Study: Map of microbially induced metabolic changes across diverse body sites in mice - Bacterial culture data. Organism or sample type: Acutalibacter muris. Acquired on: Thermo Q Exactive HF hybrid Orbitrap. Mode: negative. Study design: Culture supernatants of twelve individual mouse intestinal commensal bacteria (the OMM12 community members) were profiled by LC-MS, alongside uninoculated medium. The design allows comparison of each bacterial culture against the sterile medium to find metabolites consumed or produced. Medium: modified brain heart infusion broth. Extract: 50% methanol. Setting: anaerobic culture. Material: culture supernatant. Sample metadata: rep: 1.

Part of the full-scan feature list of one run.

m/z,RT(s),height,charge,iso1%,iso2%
384.860,416,1.9e4,-,-,-
338.865,416,1.8e4,-,-,-
512.876,416,1.8e4,-,-,-
474.839,416,1.7e4,-,-,-
459.994,416,1.7e4,-,-,-
654.226,416,1.6e4,-,-,-
324.019,416,1.6e4,-,-,-
303.971,416,1.5e4,-,-,-
514.268,416,1.4e4,-,-,-
318.870,416,1.4e4,-,-,-
295.126,416,1.3e4,-,-,-
392.007,416,1.3e4,-,-,-
568.837,416,1.2e4,-,-,-
586.808,416,1.2e4,-,-,-
266.061,416,1.1e5,1,10,-
596.268,416,9.4e4,1,32,-
526.853,416,3.5e4,-,-,-
664.255,416,3.1e4,-,-,-
578.866,416,3.0e4,-,-,-
328.113,416,2.5e4,-,-,-
460.863,416,2.3e4,-,-,-
528.850,416,1.7e4,-,-,-
332.163,416,1.3e4,-,-,-
297.972,416,1.1e4,-,-,-
350.022,416,1.1e4,-,-,-
216.134,417,1.3e4,-,-,-
277.019,417,1.3e4,-,-,-
334.048,417,6.7e4,1,13,-
402.035,417,4.9e4,-,-,-
416.881,417,4.1e4,-,-,-
470.022,417,3.8e4,-,-,-
344.003,417,3.5e4,-,-,-
361.105,417,3.2e4,-,-,-
159.869,417,3.0e4,-,-,-
534.065,417,2.4e4,-,-,-
411.990,417,2.4e4,-,-,-
538.009,417,2.0e4,-,-,-
479.978,417,1.9e4,-,-,-
254.161,417,1.7e4,-,-,-
405.085,417,1.6e4,-,-,-
214.048,417,1.6e4,-,-,-
485.996,417,1.2e4,-,-,-
368.032,417,1.2e4,-,-,-
621.970,417,1.1e4,-,-,-
350.095,417,1.1e4,-,-,-
196.946,418,9.0e4,-,-,-
154.995,418,6.9e4,-,-,-
588.895,418,5.9e4,-,-,-
604.869,418,4.3e4,1,15,-
552.856,418,2.4e4,-,-,-
290.970,418,2.0e4,-,-,-
672.856,418,1.8e4,-,-,-
620.843,418,1.7e4,-,-,-
605.997,418,1.6e4,-,-,-
129.962,418,1.4e4,-,-,-
292.985,418,1.4e4,-,-,-
673.984,418,1.3e4,-,-,-
553.983,418,1.2e4,-,-,-
665.258,418,1.2e4,-,-,-
602.052,418,1.1e4,-,-,-
224.998,418,1.1e4,-,-,-
542.827,418,1.1e4,-,-,-
520.908,419,1.1e5,1,9,-
157.011,419,9.0e4,1,5,-
536.882,419,8.1e4,-,-,-
348.894,419,4.0e4,-,-,-
337.098,419,3.3e4,-,-,-
656.882,419,1.8e4,-,-,-
556.046,419,1.3e4,-,-,-
418.009,419,1.3e4,-,-,-
269.111,419,1.0e5,-,-,-
159.869,419,5.6e4,-,-,-
259.981,419,3.3e4,-,-,-
484.868,419,3.2e4,-,-,-
327.968,419,2.9e4,-,-,-
280.907,419,2.8e4,-,-,-
462.876,419,2.7e4,-,-,-
410.863,419,2.1e4,-,-,-
181.965,419,1.4e4,-,-,-
358.957,419,1.1e4,-,-,-
112.995,420,1.9e4,-,-,-
395.955,420,1.7e4,-,-,-
112.820,420,1.3e4,-,-,-
367.905,420,1.1e4,-,-,-
113.008,421,9.5e4,-,-,-
334.176,421,3.0e4,-,-,-
169.069,421,2.9e4,-,-,-
342.875,421,1.9e4,-,-,-
112.995,421,1.8e4,-,-,-
151.996,421,1.6e4,-,-,-
126.003,421,1.5e4,-,-,-
287.970,421,1.5e4,-,-,-
95.976,421,1.2e4,-,-,-
329.027,421,5.3e4,1,18,33
225.063,421,2.6e4,-,-,-
112.977,421,2.3e4,-,-,-
416.998,421,2.0e4,-,-,-
129.975,421,1.8e4,-,-,-
112.992,421,1.4e4,-,-,-
270.114,421,1.2e4,-,-,-
194.891,421,1.1e4,-,-,-
532.989,421,1.1e4,-,-,-
210.087,422,6.6e4,1,9,-
543.017,422,6.5e4,1,17,-
261.040,422,5.2e4,-,-,-
293.051,422,3.8e4,-,-,-
611.004,422,2.8e4,-,-,-
626.978,422,1.8e4,-,-,-
565.127,422,1.7e4,-,-,-
465.001,422,1.6e4,-,-,-
309.024,422,1.5e4,-,-,-
134.047,422,1.4e4,-,-,-
116.050,422,1.4e4,-,-,-
633.114,422,1.2e4,-,-,-
272.066,422,1.2e4,-,-,-
277.014,422,1.1e4,-,-,-
345.001,422,1.1e4,-,-,-
423.017,423,8.8e4,1,14,7
491.004,423,5.7e4,1,17,-
429.152,423,4.7e4,1,28,-
558.991,423,3.9e4,1,25,-
497.140,423,3.6e4,-,-,-
344.217,423,2.8e4,-,-,-
349.011,423,2.8e4,-,-,-
397.014,423,2.4e4,-,-,-
263.037,423,2.0e4,-,-,-
278.074,423,1.9e4,-,-,-
488.187,423,1.8e4,1,28,-
556.174,423,1.6e4,-,-,-
260.915,423,1.5e4,-,-,-
484.985,423,1.4e4,-,-,-
311.106,423,1.3e4,-,-,-
113.007,423,1.1e5,-,-,-
394.889,423,7.9e4,-,-,-
84.990,423,7.7e4,-,-,-
331.106,423,7.7e4,-,-,-
569.255,423,1.4e4,-,-,-
678.992,423,1.4e4,-,-,-
112.963,424,5.1e4,-,-,-
488.059,424,2.8e4,-,-,-
249.807,424,2.8e4,-,-,-
376.186,424,2.3e4,-,-,-
471.280,424,2.0e4,1,22,-
530.863,424,1.5e4,-,-,-
112.963,426,9.7e4,-,-,-
249.807,426,2.9e4,-,-,-
429.216,426,2.1e4,1,19,-
301.119,426,1.2e4,-,-,-
646.255,426,1.1e4,-,-,-
435.965,427,3.0e4,-,-,-
356.138,427,2.2e4,-,-,-
555.966,427,2.1e4,-,-,-
288.122,427,1.9e4,-,-,-
299.918,427,1.8e4,-,-,-
328.902,427,1.3e4,-,-,-
341.976,427,1.3e4,-,-,-
623.953,427,1.2e4,-,-,-
409.963,427,1.2e4,-,-,-
321.927,427,1.1e4,-,-,-
419.992,427,9.6e4,1,11,-
319.075,427,9.6e4,1,9,10
232.004,427,8.0e4,1,6,-
401.196,427,7.6e4,1,16,-
293.973,427,5.7e4,1,10,12
367.978,427,4.7e4,1,11,-
487.979,427,4.5e4,1,10,-
206.001,427,3.8e4,-,-,-
352.085,427,3.4e4,-,-,-
299.991,427,3.3e4,-,-,-
503.953,427,2.2e4,-,-,-
387.062,427,2.0e4,-,-,-
429.947,427,1.9e4,-,-,-
397.018,427,1.7e4,-,-,-
400.086,427,1.6e4,-,-,-
455.049,427,1.6e4,-,-,-
112.977,427,1.4e4,-,-,-
273.988,427,1.4e4,-,-,-
188.035,427,1.3e4,-,-,-
298.941,427,1.2e4,-,-,-
372.212,427,1.2e4,-,-,-
299.113,428,7.4e4,1,18,-
192.928,428,3.5e4,-,-,-
420.072,428,3.3e4,-,-,-
361.960,428,2.8e4,-,-,-
345.119,428,1.7e4,-,-,-
260.056,428,1.4e4,-,-,-
100.040,428,1.3e4,-,-,-
149.042,428,1.1e4,-,-,-
399.094,429,3.1e4,-,-,-
409.309,429,1.3e4,-,-,-
571.940,429,1.2e4,-,-,-
466.077,430,6.4e4,-,-,-
112.977,430,2.0e4,-,-,-
482.051,430,2.0e4,-,-,-
399.090,430,1.4e4,1,39,-
113.011,430,1.3e4,-,-,-
336.166,430,1.2e4,-,-,-
112.963,430,8.1e4,-,-,-
318.148,430,2.3e4,-,-,-
248.079,430,1.1e4,-,-,-
